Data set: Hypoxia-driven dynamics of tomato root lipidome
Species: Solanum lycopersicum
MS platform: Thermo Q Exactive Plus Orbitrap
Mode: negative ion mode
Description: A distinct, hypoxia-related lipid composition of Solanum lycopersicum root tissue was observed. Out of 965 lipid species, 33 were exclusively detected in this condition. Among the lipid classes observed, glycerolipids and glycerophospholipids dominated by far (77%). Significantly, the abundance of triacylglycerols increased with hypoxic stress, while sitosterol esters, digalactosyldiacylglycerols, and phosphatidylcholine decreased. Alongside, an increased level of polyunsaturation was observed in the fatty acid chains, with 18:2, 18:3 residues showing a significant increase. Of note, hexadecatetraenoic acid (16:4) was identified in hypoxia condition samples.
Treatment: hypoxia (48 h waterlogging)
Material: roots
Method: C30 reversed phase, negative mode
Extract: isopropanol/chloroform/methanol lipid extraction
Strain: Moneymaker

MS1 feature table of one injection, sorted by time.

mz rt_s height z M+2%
112.9801 387 6.3e4 - -
405.2684 387 5.7e4 - -
417.8760 389 4.5e5 - -
200.8512 389 2.7e5 - -
213.9103 389 2.2e5 1 -
115.9152 389 1.6e5 - -
244.8487 389 1.3e5 - -
293.8699 389 9.7e4 - -
144.8668 389 8.0e4 - -
228.9055 389 7.1e4 - -
130.9278 390 4.0e5 - -
197.8559 390 1.3e5 - -
299.2594 390 1.1e5 1 -
213.9181 390 9.7e4 - -
144.8657 390 9.4e4 - -
371.8860 390 6.9e4 1 -
358.8263 390 5.3e4 - -
211.0794 392 7.3e4 - -
112.9797 393 9.3e4 - -
158.9671 395 1.7e5 - -
148.9177 397 2.3e5 - -
159.0407 397 1.7e5 - -
112.9462 397 1.1e5 - -
116.9238 397 1.0e5 - -
193.9308 397 9.5e4 - -
116.9318 397 6.7e4 - -
644.1807 397 5.3e4 - -
456.8330 397 5.3e4 - -
146.9223 398 4.1e5 - -
158.9690 398 2.3e5 - -
655.1599 398 1.5e5 - -
294.9505 398 1.1e5 - -
106.9171 398 8.4e4 - -
546.9469 398 8.0e4 - -
629.1270 398 5.5e4 - -
401.1584 400 5.1e5 - -
501.3142 400 2.7e5 - -
112.9883 400 1.3e5 - -
157.9834 400 9.3e4 - -
498.1385 400 5.6e4 - -
131.0338 401 4.7e5 - -
159.0653 401 4.2e5 - -
117.0180 401 3.9e5 - -
158.9087 401 1.8e5 - -
201.1127 401 1.6e5 - -
112.9976 401 1.1e5 - -
260.9163 401 7.6e4 - -
215.1284 401 7.1e4 - -
490.7861 401 6.8e4 - -
158.9893 401 5.5e4 - -
158.9800 403 1.6e5 - -
159.0388 405 2.0e5 1 -
113.0230 405 1.9e5 - -
679.3738 405 1.2e5 1 -
471.3119 405 9.4e4 - -
502.3178 405 9.4e4 - -
158.9940 405 5.4e4 - -
485.3486 406 4.5e5 1 -
402.1615 406 7.9e4 - -
186.8873 406 5.8e4 - -
403.1629 406 5.6e4 - -
483.1960 406 5.3e4 - -
514.1332 408 5.3e5 1 12
301.2386 408 3.8e5 1 -
353.1640 408 2.9e5 1 -
610.3910 408 2.3e5 - -
243.0519 408 2.2e5 - -
340.2365 408 2.1e5 - -
383.2595 408 1.7e5 1 -
115.9142 408 1.6e5 - -
144.9587 408 1.6e5 - -
220.8771 408 1.6e5 - -
219.8782 408 1.4e5 - -
643.1788 408 1.3e5 - -
398.1615 408 1.2e5 1 -
218.8775 408 1.0e5 - -
280.8983 408 9.5e4 - -
433.1137 408 7.4e4 - -
384.1611 408 6.9e4 - -
202.9391 408 6.6e4 - -
431.1125 408 6.0e4 - -
512.1388 408 5.9e4 - -
162.9302 408 5.5e4 - -
146.9223 409 4.1e5 - -
158.9814 409 2.9e5 - -
158.9103 409 2.4e5 - -
371.1533 409 2.3e5 - -
159.0408 409 1.9e5 - -
198.8638 409 1.8e5 - -
176.9124 409 1.7e5 - -
611.3939 409 1.5e5 - -
216.8793 409 1.4e5 - -
128.9273 409 1.4e5 - -
387.2479 409 1.0e5 - -
332.8267 409 9.9e4 - -
390.1275 409 7.7e4 - -
188.8870 409 7.0e4 - -
410.8428 409 6.7e4 - -
544.9496 409 5.8e4 - -
192.8898 409 5.8e4 - -
248.9604 411 1.8e5 - -
510.9886 411 5.7e4 - -
597.1890 414 6.7e4 - -
112.9975 414 5.5e4 - -
165.9782 417 9.4e4 - -
410.1768 417 6.5e4 - -
144.9281 420 7.9e4 - -
127.0388 422 8.8e4 - -
150.9335 422 5.4e4 - -
130.9278 423 3.5e5 - -
655.1597 423 2.2e5 1 34
313.0789 423 6.4e4 - -
596.3940 425 2.4e5 1 -
540.1492 425 1.9e5 1 -
327.2544 425 1.8e5 1 -
112.9801 425 1.2e5 - -
437.2057 425 7.8e4 - -
379.1796 425 5.5e4 - -
281.2488 427 3.3e5 1 -
159.0409 427 1.3e5 - -
127.0389 427 9.4e4 - -
424.1775 427 7.0e4 - -
573.3799 428 6.2e4 - -
112.9895 428 6.0e4 - -
115.9152 430 1.5e5 - -
112.9791 430 9.9e4 - -
415.8815 431 9.8e4 - -
213.9103 433 2.2e5 1 -
257.9085 433 1.6e5 - -
144.9283 433 1.0e5 - -
287.9037 433 6.6e4 - -
213.9183 433 5.8e4 - -
840.5391 433 5.8e4 - -
146.9302 435 9.5e4 - -
206.8828 435 5.6e4 - -
132.8733 435 5.3e4 - -
144.8672 436 6.7e4 - -
144.9794 438 1.0e5 - -
144.9162 438 1.0e5 - -
566.3467 438 7.8e4 - -
187.9260 438 6.1e4 - -
173.9254 439 1.7e5 - -
301.9042 439 8.3e4 - -
417.8760 441 4.3e5 1 13
244.8487 441 1.3e5 - -
214.9088 441 7.3e4 - -
119.0337 441 5.5e4 - -
115.8785 442 1.5e5 - -
100.9246 444 5.2e5 - -
115.9154 444 1.6e5 - -
823.4406 444 6.6e4 - -
116.9238 445 1.1e5 - -
627.4121 445 8.4e4 - -
132.9271 445 5.8e4 - -
340.2365 447 1.3e5 - -
403.3219 447 6.2e4 - -
415.1742 449 2.3e5 1 -
113.0232 449 1.9e5 - -
127.0389 449 1.2e5 - -
525.3798 449 6.6e4 - -
431.3379 449 6.4e4 - -
115.9153 450 1.7e5 - -
114.9886 450 1.2e5 - -
202.8569 450 1.0e5 - -
437.2059 450 5.7e4 - -
132.8724 450 5.2e4 - -
158.9690 452 1.8e5 - -
703.5050 452 5.2e4 - -
412.1772 453 5.8e4 - -
465.3046 455 1.4e5 1 -
112.9884 455 1.3e5 - -
643.1791 455 8.7e4 - -
116.9230 455 7.5e4 - -
158.9814 457 2.1e5 - -
158.9097 457 1.8e5 - -
115.8787 457 1.5e5 - -
112.9451 457 1.4e5 - -
528.1491 457 1.3e5 1 -
383.2594 457 1.2e5 - -
158.9835 457 1.0e5 - -
248.9604 457 9.3e4 - -
116.8861 457 8.6e4 - -
367.1796 457 5.8e4 - -
457.2265 457 5.3e4 - -
339.2331 458 5.0e5 - -
256.9064 458 3.7e5 - -
158.9680 458 2.3e5 - -
269.2488 458 2.0e5 1 -
274.8960 458 1.6e5 - -
315.2543 458 1.4e5 1 -
159.0400 458 1.3e5 - -
403.3068 458 1.3e5 1 -
385.1691 458 6.0e4 - -
132.9170 458 5.2e4 - -
115.9154 460 1.5e5 - -
112.9803 460 1.5e5 - -
513.3797 460 1.5e5 1 -
477.2946 460 1.1e5 - -
341.2699 465 8.0e4 - -
693.3893 466 7.6e4 - -
